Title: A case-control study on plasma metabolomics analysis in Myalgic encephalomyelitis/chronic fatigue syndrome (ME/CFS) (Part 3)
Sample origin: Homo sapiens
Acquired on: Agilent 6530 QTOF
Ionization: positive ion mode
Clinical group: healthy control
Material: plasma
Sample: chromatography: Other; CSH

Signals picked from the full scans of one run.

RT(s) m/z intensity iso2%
207 691.417 7.3e3 -
207 524.880 2.5e3 -
207 593.440 1.1e4 -
208 371.313 7.0e3 -
208 610.433 3.6e3 -
208 1168.853 3.2e3 -
208 240.227 7.3e3 -
208 482.283 6.0e3 -
208 458.416 4.6e3 -
208 1124.822 3.5e3 -
208 239.152 3.3e3 -
208 550.423 3.1e3 -
209 1080.799 5.8e3 31
209 136.068 3.0e3 -
209 426.199 4.4e3 -
209 258.097 3.9e3 -
209 205.188 3.2e3 -
209 200.076 3.1e3 -
209 688.504 2.4e3 -
210 527.401 1.0e4 -
210 153.134 2.9e3 -
210 607.974 2.6e3 -
210 664.501 2.3e3 -
210 382.377 5.6e3 -
210 1036.769 5.3e3 -
210 548.926 5.0e3 -
210 272.258 3.9e3 -
210 411.337 2.6e3 -
211 197.175 5.8e3 -
211 992.746 4.0e3 -
211 256.818 2.5e3 -
211 390.350 2.5e3 -
211 636.458 1.1e4 -
211 505.387 7.6e3 -
211 373.327 2.8e3 -
211 411.343 2.6e3 -
212 125.104 9.5e3 -
212 146.153 5.8e3 -
212 948.720 4.9e3 -
212 410.470 2.7e3 -
212 506.403 2.3e3 -
213 496.483 5.0e3 -
213 483.375 4.5e3 -
213 904.694 5.4e3 -
213 323.195 3.8e3 -
213 283.260 2.7e3 -
213 217.107 2.5e3 -
213 750.565 2.4e3 -
214 242.224 2.9e3 -
214 152.049 2.6e3 -
214 178.121 5.1e3 -
214 239.152 2.7e3 -
215 364.356 7.2e3 -
215 860.665 6.0e3 -
215 250.987 4.3e3 -
215 138.126 4.2e3 -
215 817.633 3.2e3 -
215 281.166 2.4e3 -
215 188.055 9.5e3 -
215 451.458 4.4e3 -
215 371.312 3.6e3 -
215 302.144 2.8e3 -
215 272.261 2.8e3 -
215 219.206 2.5e3 -
216 228.209 6.8e3 -
216 816.640 6.3e3 -
216 214.193 5.9e3 -
216 450.361 5.6e3 -
216 300.151 5.6e3 -
216 453.229 5.1e3 -
216 559.948 6.3e3 -
216 200.077 4.7e3 -
216 436.327 4.7e3 -
217 338.093 4.0e3 -
217 138.123 3.4e3 -
217 214.090 2.7e3 -
217 230.143 4.9e3 -
217 772.611 4.8e3 -
217 567.426 4.2e3 -
217 153.135 3.1e3 -
217 530.906 2.5e3 -
218 269.245 2.3e3 -
218 267.254 5.6e3 -
218 647.510 5.1e3 -
218 728.586 4.6e3 -
218 381.370 3.5e3 -
218 572.367 2.9e3 -
218 381.285 2.7e3 -
219 162.114 3.2e3 -
219 624.450 2.8e3 -
219 598.432 2.7e3 -
220 441.463 2.5e3 -
221 884.251 4.7e3 -
221 870.233 4.3e3 -
221 684.562 3.3e3 -
221 270.023 2.9e3 -
221 704.212 8.7e3 24
221 367.267 7.8e3 -
221 350.254 5.8e3 -
221 1098.477 5.5e3 -
221 858.217 4.5e3 -
221 398.411 4.2e3 -
221 396.392 3.6e3 -
221 592.953 3.1e3 -
221 276.198 2.4e3 -
222 697.657 1.1e4 -
222 411.427 9.2e3 -
222 195.122 6.9e3 -
222 640.537 4.9e3 -
222 420.323 3.8e3 -
222 151.095 3.4e3 -
222 302.148 3.3e3 -
222 441.294 2.9e3 -
222 397.411 9.4e3 -
222 440.463 8.7e3 -
222 750.591 7.8e3 -
222 165.112 4.3e3 -
222 134.100 2.4e3 -
223 197.174 4.1e3 -
223 283.259 2.4e3 -
224 535.911 5.1e3 -
224 166.099 4.3e3 -
224 258.100 4.0e3 -
224 301.291 2.6e3 -
224 673.526 9.2e3 -
224 596.506 4.0e3 -
224 323.195 3.4e3 -
225 381.287 2.8e3 -
225 352.242 2.5e3 -
225 256.818 2.4e3 -
225 450.361 2.9e3 -
226 242.225 3.2e3 -
226 206.089 2.8e3 -
226 217.109 2.6e3 -
226 552.484 3.9e3 -
226 136.068 3.4e3 -
226 536.913 2.5e3 -
228 420.319 5.5e3 -
228 508.444 3.0e3 -
228 272.260 2.9e3 -
228 393.291 2.6e3 -
228 281.250 3.8e3 -
229 436.331 3.8e3 -
229 206.094 3.2e3 -
229 136.064 2.7e3 -
229 352.246 2.5e3 -
230 338.094 4.1e3 -
230 246.239 2.6e3 -
230 239.148 2.3e3 -
230 520.435 8.5e3 -
230 200.076 5.3e3 -
230 350.293 3.3e3 -
230 352.109 2.4e3 -
230 371.315 2.4e3 -
231 269.252 2.9e3 -
231 299.258 2.4e3 -
231 138.906 3.0e3 -
231 560.949 2.8e3 -
231 369.425 2.8e3 -
232 582.396 3.2e3 -
232 339.342 3.0e3 -
232 395.383 3.3e3 -
232 206.089 3.2e3 -
232 214.089 2.8e3 -
233 463.351 5.9e3 -
233 464.380 5.9e3 -
233 255.234 6.4e3 -
233 661.520 2.9e3 -
234 568.426 7.8e3 -
234 548.930 3.7e3 -
234 382.374 3.4e3 -
234 199.172 2.6e3 -
234 228.105 3.9e3 -
234 214.090 3.0e3 -
234 521.893 2.6e3 -
235 444.450 2.3e3 -
235 533.901 3.5e3 -
236 934.640 6.7e3 25
236 300.146 6.5e3 -
236 283.261 3.5e3 -
236 153.134 3.4e3 -
236 521.437 2.9e3 -
236 390.285 2.8e3 -
236 606.968 2.7e3 -
236 218.128 2.3e3 -
236 272.262 3.4e3 -
237 352.250 2.7e3 -
237 151.096 3.4e3 -
238 122.064 1.2e4 -
238 267.254 5.2e3 -
239 502.820 2.5e3 -
239 572.363 2.4e3 -
239 178.117 3.3e3 -
239 750.557 2.6e3 -
240 302.149 2.4e3 -
240 283.258 2.9e3 -
241 433.330 4.8e3 -
241 242.225 3.2e3 -
241 214.193 6.2e3 -
241 440.214 5.1e3 -
